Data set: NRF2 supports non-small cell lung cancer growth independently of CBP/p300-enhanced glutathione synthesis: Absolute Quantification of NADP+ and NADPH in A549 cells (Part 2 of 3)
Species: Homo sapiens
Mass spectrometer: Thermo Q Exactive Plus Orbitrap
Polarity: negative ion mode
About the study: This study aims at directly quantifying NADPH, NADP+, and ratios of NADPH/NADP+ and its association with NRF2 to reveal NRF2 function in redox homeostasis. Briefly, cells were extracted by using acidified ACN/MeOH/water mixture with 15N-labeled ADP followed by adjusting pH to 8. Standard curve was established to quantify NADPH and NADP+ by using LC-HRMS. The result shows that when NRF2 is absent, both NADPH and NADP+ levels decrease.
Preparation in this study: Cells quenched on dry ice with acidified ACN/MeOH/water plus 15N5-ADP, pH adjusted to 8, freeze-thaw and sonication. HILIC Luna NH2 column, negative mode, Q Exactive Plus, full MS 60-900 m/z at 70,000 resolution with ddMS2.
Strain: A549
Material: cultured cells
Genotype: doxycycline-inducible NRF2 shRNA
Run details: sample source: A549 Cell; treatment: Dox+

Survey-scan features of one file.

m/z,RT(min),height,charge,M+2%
458.076,0.59,9.9e5,-,-
444.085,0.59,9.4e5,-,-
790.034,0.59,9.3e5,-,-
802.015,0.59,9.0e5,2,-
749.033,0.59,8.2e5,2,-
554.040,0.59,7.9e5,-,-
806.988,0.59,7.8e5,-,-
526.087,0.59,7.5e5,-,-
362.081,0.59,7.1e5,-,-
872.037,0.59,6.9e5,-,-
70.339,0.59,6.8e5,-,-
308.031,0.59,6.7e5,-,-
884.017,0.59,5.9e5,-,-
452.014,0.59,4.8e5,-,-
386.986,0.59,4.4e5,-,-
471.009,0.59,4.2e5,-,-
839.045,0.59,4.1e5,-,-
662.010,0.59,3.5e5,-,-
534.016,0.59,3.4e5,-,-
826.519,0.59,3.1e5,-,-
61.339,0.59,2.8e5,-,-
116.072,0.60,1.5e6,-,-
709.022,0.60,1.2e6,1,-
616.497,0.60,1.1e6,2,-
493.995,0.60,1.1e6,-,-
305.047,0.60,9.8e5,-,-
210.008,0.60,8.3e5,-,-
831.036,0.60,8.2e5,-,-
649.990,0.60,8.0e5,-,-
575.496,0.60,7.9e5,-,-
294.069,0.60,7.6e5,-,-
715.541,0.60,6.3e5,-,-
897.504,0.60,5.4e5,-,-
222.062,0.60,5.2e5,-,-
518.021,0.60,5.2e5,-,-
888.990,0.60,5.1e5,-,-
82.003,0.60,4.5e5,-,-
70.452,0.60,4.0e5,-,-
785.517,0.60,3.0e5,-,-
577.550,0.60,2.3e5,-,-
212.065,0.60,1.5e6,-,-
703.513,0.60,3.8e5,-,-
296.136,0.60,2.4e5,-,-
198.075,0.61,1.9e6,-,-
142.023,0.61,1.3e6,-,-
280.078,0.61,8.7e5,-,-
376.072,0.61,6.1e5,-,-
699.002,0.61,4.7e5,-,-
744.515,0.61,3.6e5,-,-
792.483,0.61,3.5e5,-,-
144.025,0.61,3.5e5,-,-
732.494,0.61,3.2e5,-,-
794.039,0.61,2.5e5,-,-
628.981,0.61,2.3e5,-,-
87.009,0.61,2.3e5,-,-
82.115,0.61,2.0e5,-,-
533.992,0.61,1.6e6,2,-
688.078,0.61,1.0e6,-,-
668.979,0.61,9.0e5,-,-
604.517,0.61,7.0e5,-,-
605.004,0.61,6.7e5,-,-
227.201,0.61,6.6e5,-,-
770.081,0.61,6.5e5,-,-
741.006,0.61,6.3e5,-,-
622.081,0.61,4.8e5,-,-
659.003,0.61,4.6e5,-,-
823.011,0.61,4.2e5,-,-
553.991,0.61,4.1e5,-,-
142.996,0.61,3.0e5,-,-
773.495,0.61,3.0e5,-,-
606.076,0.62,1.5e6,1,-
225.062,0.62,9.1e5,-,-
635.014,0.62,5.5e5,-,-
710.482,0.62,4.1e5,-,-
635.995,0.62,3.1e5,-,-
374.245,0.62,2.6e5,-,-
574.087,0.62,6.7e5,-,-
813.996,0.62,5.0e5,-,-
294.120,0.62,2.9e5,-,-
201.123,0.62,1.9e5,-,-
410.081,0.63,1.2e6,-,-
328.078,0.63,1.0e6,-,-
492.084,0.63,9.8e5,-,-
732.984,0.63,5.9e5,-,-
762.962,0.63,5.4e5,-,-
134.048,0.63,5.0e5,-,-
594.991,0.63,4.4e5,-,-
511.027,0.63,3.7e5,-,-
680.958,0.63,3.4e5,-,-
65.015,0.63,1.8e6,-,-
230.047,0.63,1.0e6,-,-
148.044,0.63,6.8e5,-,-
141.036,0.63,6.8e5,-,-
450.981,0.63,3.4e5,-,-
665.123,0.63,3.0e5,-,-
394.054,0.63,2.8e5,-,-
860.995,0.63,2.6e5,-,-
482.062,0.63,2.5e5,-,-
689.082,0.63,2.4e5,-,-
203.083,0.64,9.1e5,-,-
